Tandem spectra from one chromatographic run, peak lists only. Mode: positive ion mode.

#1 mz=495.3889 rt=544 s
98.9835/100 116.9937/8 267.1683/25 435.3568/13 436.3582/5

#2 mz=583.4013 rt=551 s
76.9896/19 117.0918/44 148.0845/19 152.9733/19 186.1243/22 198.9075/20 215.1323/64 233.1855/22 243.9434/25 254.9223/20 274.9429/22 280.2673/32 287.9611/21 310.3125/32 313.2887/22 327.1994/34 331.7494/19 342.1828/20 371.2774/24 389.2614/23 400.8504/31 468.1983/21 523.3969/22 531.2532/31 558.0206/100 559.0068/28 580.5700/36 581.2759/26

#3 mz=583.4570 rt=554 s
89.0624/15 101.0583/14 117.0900/41 123.0393/14 125.9913/16 175.1329/67 186.1239/15 233.1711/37 234.1805/16 244.1692/42 245.9333/20 259.2583/14 262.1851/23 272.1585/19 273.1835/14 276.1601/16 282.2768/15 283.2839/23 287.9463/22 316.9478/16 331.9492/14 371.2369/23 558.0164/100 565.4555/14 565.5847/16 581.2713/19 581.5638/17 583.4551/85

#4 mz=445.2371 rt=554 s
81.0680/32 91.0591/14 149.0381/14 181.0794/18 205.1986/21 219.1423/17 223.0623/12 233.0214/12 235.1875/16 240.1541/18 250.1816/14 255.1570/13 307.2991/14 325.2365/12 341.1986/13 359.0282/25 363.9815/19 399.2081/13 399.3539/12 407.1176/13 412.3465/13 417.3814/18 427.3570/17 428.3602/13 442.2377/12 443.2588/14 443.2981/45 443.3344/100

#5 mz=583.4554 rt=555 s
115.0778/10 117.0952/17 133.1049/12 137.1302/8 183.0222/9 186.0106/10 219.9441/9 233.1360/8 248.9741/10 272.2285/9 282.2805/10 284.2122/14 284.3034/9 297.2704/14 312.2563/9 371.2284/19 380.2292/9 389.2538/9 391.9842/8 557.5284/10 558.0253/29 580.5499/17 581.2462/11 581.3913/11 581.4244/10 581.5607/13 581.9182/12 583.4516/100

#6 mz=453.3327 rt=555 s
98.9853/30 168.0999/7 185.0661/7 187.0399/15 187.1088/9 188.0448/6 189.0390/8 249.1887/5 267.1727/10 286.8562/6 307.2357/7 339.1609/10 451.2183/11 453.3291/100

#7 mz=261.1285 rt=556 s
135.1225/5 205.0787/6 219.1179/7 231.0254/6 234.0792/5 242.0283/6 259.1239/5 259.2850/10 261.1294/100

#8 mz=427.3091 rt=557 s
89.0562/10 123.1215/7 125.1343/6 137.0971/6 137.1292/6 165.0406/10 165.0922/16 167.0669/21 173.1279/10 174.1352/7 175.1113/7 185.1333/7 187.1794/10 189.1334/7 191.1766/7 193.1943/7 203.1040/7 203.1734/8 219.1636/7 234.1677/16 258.0540/8 303.2391/18 305.2476/10 318.2880/9 325.0448/7 380.1669/9 388.9020/7 427.3057/100

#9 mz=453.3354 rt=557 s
85.1016/3 87.0408/7 98.9849/15 166.9378/4 167.1003/4 180.1037/4 187.0380/70 187.8739/5 201.1628/5 218.9513/7 226.9540/3 251.2312/4 267.1700/4 268.1892/3 270.3213/4 284.8292/4 313.1993/4 333.3310/6 358.0590/6 384.9559/4 395.1564/5 419.4185/6 429.8804/5 435.3777/5 450.3475/3 450.4395/6 451.2263/6 453.3305/100

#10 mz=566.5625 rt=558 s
281.2972/22 282.2797/100 283.2829/20 299.3073/26 300.3119/6 309.3280/20 310.3113/98 311.3152/27 327.3386/25 328.3397/6 566.5709/37

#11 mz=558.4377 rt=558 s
87.0436/15 88.0504/15 98.9847/15 100.9338/9 121.0334/7 123.0789/9 123.9152/11 124.0866/100 143.1103/10 173.1172/7 175.0718/10 190.9064/7 191.1853/7 193.1448/9 253.2698/7 265.2734/8 270.2740/7 301.2701/7 412.3947/8 515.3192/7 517.3260/7 520.5356/8 538.4584/9 538.5179/20 539.2560/12 556.3702/13 556.4371/7 556.5336/29

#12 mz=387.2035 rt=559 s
97.0672/10 97.1026/11 98.0999/7 109.0617/8 112.0841/6 145.0982/5 149.0450/8 150.1029/7 193.1547/5 272.1244/5 311.1617/5 339.3317/5 339.3613/8 341.1940/13 342.1971/9 367.1932/5 371.2522/10 378.1747/5 385.2520/29 385.3269/12 387.1998/100

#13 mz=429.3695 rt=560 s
115.0576/7 125.1270/6 137.0570/9 143.0857/8 149.0981/9 151.0747/11 159.0820/7 163.1097/15 164.1165/7 165.0537/10 165.0913/75 166.0932/10 167.0721/28 168.0602/6 177.0918/12 181.0673/7 186.1482/9 191.1049/12 191.1410/7 206.1343/6 207.0990/9 217.1150/6 237.2187/6 275.2110/6 331.2613/10 413.3593/7 427.2990/100 427.3462/7

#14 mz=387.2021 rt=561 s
129.1126/5 173.0837/5 191.1804/5 203.1764/4 223.0163/4 227.1803/4 252.9619/6 255.7764/4 285.0128/6 314.1667/5 339.3565/3 341.1905/13 385.1715/5 385.2122/4 385.2583/35 385.3351/3 385.3766/8 387.2004/100

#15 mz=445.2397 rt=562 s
109.0386/5 137.0854/7 139.0744/15 175.1166/6 199.1297/7 235.1469/10 245.1919/6 249.1899/8 262.2654/6 270.8266/7 277.0901/12 278.2155/13 295.2110/8 307.3022/19 317.2422/6 347.2496/5 359.0303/5 370.0002/6 385.3298/8 399.2480/12 400.2430/7 417.3797/5 427.3617/7 429.0860/9 443.1554/7 443.2971/19 443.3330/40 445.2378/100

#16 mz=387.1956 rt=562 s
115.0764/4 119.0835/6 123.0803/11 149.0993/4 225.0446/4 228.0220/4 247.0000/5 283.1572/7 283.1833/4 297.0389/5 318.0209/4 324.2983/7 339.3498/5 341.1971/4 366.9728/5 384.7332/3 384.8669/4 385.1780/5 385.2542/23 385.2850/11 385.3464/7 387.1978/100

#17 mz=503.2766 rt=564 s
103.0503/24 116.0698/32 151.1152/19 177.1595/32 193.1255/31 216.1417/18 223.1655/27 242.2816/24 248.9708/25 300.0324/31 324.3278/31 335.1210/35 357.2721/24 399.2332/42 445.2230/27 457.2753/59 458.2939/26 477.3973/19 501.3572/100 501.4270/42 501.4814/22

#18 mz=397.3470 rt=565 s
97.0642/7 98.0669/6 109.0603/9 125.1124/6 144.1349/5 149.1319/9 169.0792/11 199.0706/7 230.9418/7 235.0581/7 237.1441/6 305.3090/5 343.1900/6 353.2325/6 354.0381/6 367.3688/6 395.3054/16 395.3617/12 397.3497/100

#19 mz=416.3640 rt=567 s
91.0519/5 95.0832/5 111.1149/6 117.0877/6 119.0824/10 120.0955/6 123.0769/5 139.0763/6 145.1051/7 150.0673/17 151.0750/82 152.0854/12 161.1331/4 164.0785/5 177.0932/9 188.1337/5 191.1115/15 192.1097/4 199.1515/7 205.1229/8 219.1374/6 281.1454/4 328.2101/7 391.3589/4 414.3052/5 414.3663/9 414.4233/4 416.3625/100

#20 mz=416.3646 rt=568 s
76.0378/3 98.1050/3 122.0720/4 123.0768/5 135.0787/4 149.0947/5 150.0650/9 151.0744/70 152.0810/22 159.0801/3 160.0637/4 165.0964/5 176.0800/4 177.0945/3 178.1024/4 191.1051/21 205.1244/5 206.1265/5 414.3070/5 414.3632/4 416.3649/100

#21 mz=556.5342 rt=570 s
87.0439/12 124.0871/80 172.1232/7 184.1330/10 224.1765/9 226.1026/6 254.2855/7 255.2562/8 266.2853/35 267.2917/11 275.0427/6 284.2936/57 285.2970/8 326.3063/5 415.3507/8 520.5016/13 520.5267/11 521.5131/12 537.5112/7 538.5186/88 539.0004/6 539.5270/34 540.5242/11 553.3427/12 553.8588/6 554.3672/11 554.4278/10 556.5272/100

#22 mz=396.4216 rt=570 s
81.0695/5 87.0463/3 109.0679/6 134.0987/3 144.1399/7 148.0012/4 163.0738/3 215.0510/4 230.1187/4 239.2014/5 247.2247/3 254.2060/3 271.0417/2 299.1593/6 299.2835/3 335.2943/4 348.2559/3 355.0065/6 363.2989/2 394.1801/3 394.2832/4 396.4222/100

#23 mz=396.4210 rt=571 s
109.0527/3 128.0688/3 144.1397/5 145.1400/4 161.1330/3 263.2491/4 299.1608/4 323.2691/5 348.3035/5 352.2256/3 353.2515/3 377.3162/3 394.2121/6 396.4227/100

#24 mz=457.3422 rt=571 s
133.0865/7 141.1619/7 153.0058/9 156.0179/6 186.0653/7 187.0365/6 190.9025/7 198.0526/7 239.9895/6 266.1386/7 367.7866/5 411.2749/6 419.3267/5 445.0987/5 454.3295/13 455.2944/14 455.3380/23 457.3373/100

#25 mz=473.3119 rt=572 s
98.9828/100 116.9944/18 119.0876/5 143.0844/4 161.0978/7 233.1525/10 267.1710/21 291.2010/4 419.2338/10 431.3571/8 435.3689/15 436.3683/5 470.4025/8 471.3292/93 471.4168/7 473.3184/25

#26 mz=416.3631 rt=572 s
150.0664/16 151.0755/100 152.0784/12 163.0755/6 177.0913/6 178.0974/7 191.1086/17 201.1592/4 205.1282/5 339.2674/6 414.3006/7 414.3664/5 416.3644/87

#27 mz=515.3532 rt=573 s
99.0468/4 133.0870/6 176.9599/5 209.0176/3 213.1660/6 227.1380/3 242.2433/4 243.8153/7 252.2707/7 257.2642/3 267.1759/3 283.2620/3 288.2977/4 299.2700/4 316.1300/5 335.2442/3 343.3297/5 421.9997/6 427.3067/5 469.2509/4 494.4890/9 495.4868/4 512.3683/3 512.5138/14 513.2463/3 513.3404/7 513.5098/8 515.3502/100

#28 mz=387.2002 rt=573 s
79.0564/6 89.0599/5 95.0837/6 97.0634/25 109.0640/35 117.0716/4 119.0843/5 137.1386/5 147.1165/5 177.1556/4 178.1545/7 187.1492/5 189.1277/4 219.1838/6 235.1164/4 283.1521/5 287.2779/4 289.2878/4 325.2866/5 339.3538/6 341.1986/9 367.3441/12 385.0903/5 385.2528/31 385.2958/14 385.3464/100 387.1951/51

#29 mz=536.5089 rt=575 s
83.0865/14 87.0413/10 95.0822/10 98.9826/8 133.0989/9 162.8910/9 196.9217/8 198.9077/22 201.1622/11 209.1356/11 239.2304/10 260.1516/9 262.2637/11 264.2704/18 265.2700/8 281.2427/11 281.2981/10 282.2812/100 299.3119/42 311.1382/8 349.0842/9 420.2133/10 499.2622/11 506.4670/8 519.5167/12 519.6146/11 533.3752/11 533.4223/9

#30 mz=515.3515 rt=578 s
89.0550/4 97.0981/4 98.9808/23 114.0519/5 133.0762/5 169.1970/5 175.1310/6 176.9626/6 188.9003/4 228.2322/5 256.2646/8 258.2806/6 261.1149/5 283.2802/3 284.2805/3 289.2573/4 304.9424/4 311.0883/4 443.3074/4 465.1536/5 494.3604/3 494.4854/9 495.4927/9 512.4592/4 512.5173/11 513.3522/7 513.5148/4 515.3538/100

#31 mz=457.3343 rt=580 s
81.0814/5 102.9546/4 137.1332/5 165.0934/10 184.1358/4 191.0808/6 223.1185/7 268.2281/5 270.2418/4 313.2944/3 361.9544/4 415.2008/4 415.2311/4 416.3791/5 454.3176/4 455.1965/3 455.4571/3 457.3385/100

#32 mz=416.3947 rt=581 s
76.0398/10 81.0713/11 85.0567/8 109.0824/11 112.0782/13 119.0859/18 129.0567/9 132.0998/9 147.1128/8 150.1366/8 163.1169/10 163.1517/9 173.1316/7 188.1497/5 210.1086/6 229.1599/10 229.1917/8 265.0957/5 281.1294/8 285.2633/7 324.1268/8 414.2802/8 414.4328/6 416.3914/100

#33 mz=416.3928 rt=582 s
86.0817/11 113.0917/6 119.0837/18 120.0914/8 133.1002/9 135.0763/6 139.1069/10 145.1083/8 149.1380/10 151.0786/15 190.8625/10 215.1394/8 221.2323/8 232.2231/9 241.1406/9 383.3660/7 400.3935/8 414.2948/14 414.8133/13 416.3912/100

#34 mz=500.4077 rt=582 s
98.9844/12 114.0521/10 115.0452/10 117.0830/11 153.0000/8 167.0384/8 180.1813/15 189.1691/13 203.1273/13 214.1150/10 217.2014/15 233.1566/30 313.2702/11 341.1923/11 367.2582/10 411.2760/8 417.0208/14 456.4212/10 457.2719/23 457.3397/100 459.3763/9 475.3820/8 482.3968/26 498.2748/8 498.3277/9 498.3695/28 498.4619/15 500.4098/48

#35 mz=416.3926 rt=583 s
76.0310/7 80.9471/14 93.0676/6 117.0764/9 118.9696/9 119.0851/27 123.1155/7 151.0749/13 165.1585/7 166.1658/7 177.0930/5 180.1753/6 185.1145/6 225.1609/5 251.0374/8 277.2617/5 312.2286/4 328.2995/5 339.2734/9 363.2982/4 376.3078/7 383.3708/7 397.0488/7 399.2299/7 414.2968/11 414.3731/5 416.3919/100

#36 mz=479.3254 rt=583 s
98.9836/100 174.1230/5 193.0867/4 256.2668/7 267.1713/11 268.1729/9 269.1865/7 283.1933/6 311.2030/5 435.3594/13 479.3267/33

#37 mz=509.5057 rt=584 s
80.9520/7 122.0653/5 157.1199/11 194.1131/6 203.1211/6 220.1312/5 253.2609/23 254.2491/53 255.2503/11 271.2728/16 281.2959/29 282.2784/39 283.1788/5 283.2817/13 299.3046/16 310.3096/8 347.2152/6 387.2356/6 409.1433/5 427.2967/5 449.1939/6 469.0372/7 493.2678/5 506.5236/5 507.2982/7 507.3367/25 507.4598/6 509.5099/100

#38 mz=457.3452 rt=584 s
121.0132/81 125.0152/83 131.0851/69 171.1386/83 191.1404/69 221.0814/72 281.2292/97 289.1504/61 359.3647/69 367.1630/92 399.3659/61 403.2240/44 411.2733/53 442.9680/61 443.3440/75 455.3356/89 455.3892/100 455.4681/56

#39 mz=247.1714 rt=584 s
124.0870/100 125.0879/15 148.0892/6 149.0935/5 164.0835/5 165.1139/11 189.1132/9 206.1414/6 227.1972/9 230.1403/7 247.1675/6

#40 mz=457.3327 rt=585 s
95.0804/43 134.1001/28 137.0081/47 137.1339/33 145.1003/36 168.0652/29 178.0504/39 218.9188/30 223.1146/29 257.0351/51 291.1250/29 315.3441/46 316.1822/32 326.0387/30 339.1808/26 382.2737/32 385.1336/26 411.2852/34 419.2586/42 438.9888/28 442.8452/24 454.3674/39 455.3418/100

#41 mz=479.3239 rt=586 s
98.9838/100 116.9981/12 256.2652/4 267.1705/11 268.1745/5 357.2272/4 435.3588/26 436.3529/5 479.3230/45

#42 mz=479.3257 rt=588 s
98.9835/100 124.9366/4 267.1677/17 268.1631/6 435.3582/24 436.3682/4 479.3235/52

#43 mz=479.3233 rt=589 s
98.9839/100 116.9935/5 124.9376/5 267.1699/17 435.3664/10 436.3565/14 479.3232/53

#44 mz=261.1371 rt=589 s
119.0863/92 131.0340/45 142.0162/82 180.0791/100 189.0893/50 218.8782/58

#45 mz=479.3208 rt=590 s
87.0443/7 98.9837/94 116.9940/14 123.0828/4 267.1756/37 309.1035/4 382.6754/4 416.9514/4 435.3552/16 436.3690/8 459.2760/5 477.2981/8 477.4023/5 479.3217/100

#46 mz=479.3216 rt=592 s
98.9839/100 116.9956/8 435.3593/17 436.3641/8 479.3234/62

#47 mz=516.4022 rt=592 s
90.9763/74 99.0424/62 115.0638/52 123.1177/71 124.0868/71 130.0825/98 175.0912/60 176.9585/60 218.1992/50 264.2651/57 266.9951/57 275.2815/71 277.8080/76 283.2747/67 309.1234/71 321.3211/88 330.2288/81 334.0942/71 354.2529/67 390.7398/60 435.3598/57 469.3191/64 473.2836/86 479.3196/100 504.8355/81 513.2567/79 513.6076/55 514.4995/55

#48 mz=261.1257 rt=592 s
113.0606/4 161.0964/4 163.1448/8 201.1329/5 206.0841/5 215.0971/5 261.1288/100

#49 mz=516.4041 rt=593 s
83.0595/35 99.0759/53 114.0529/84 116.0718/35 160.1195/39 179.9626/35 262.2722/67 269.1721/54 278.2718/42 284.2696/49 312.2861/46 312.9512/44 355.3399/37 369.3661/39 371.3427/42 385.3490/44 422.2791/75 435.2319/40 469.3198/82 473.0924/44 477.8322/46 479.3283/100 488.9023/47 497.3582/37 513.2902/42 513.3515/37 513.8298/44 514.1157/60

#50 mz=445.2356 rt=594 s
112.1208/17 119.0905/20 140.9777/14 232.1269/12 245.0775/10 277.0592/18 341.1964/11 373.2050/12 380.1587/15 385.1900/18 397.2560/13 399.2384/34 401.0226/10 442.7201/15 443.2925/49 443.3336/100

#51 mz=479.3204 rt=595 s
87.0443/11 98.9842/100 172.0074/4 267.1658/12 268.1783/6 285.1705/4 311.1328/7 394.9785/5 419.2434/5 435.3589/7 437.3518/6 441.3867/4 476.3551/5 477.2735/5 479.3216/61

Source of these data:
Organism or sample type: Homo sapiens
MS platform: maXis
Study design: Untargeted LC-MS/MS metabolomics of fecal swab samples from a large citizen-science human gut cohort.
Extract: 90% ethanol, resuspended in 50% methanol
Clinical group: healthy
Material: feces
Study: AmericanGut3K dataset
Tags: Fecal
Accession: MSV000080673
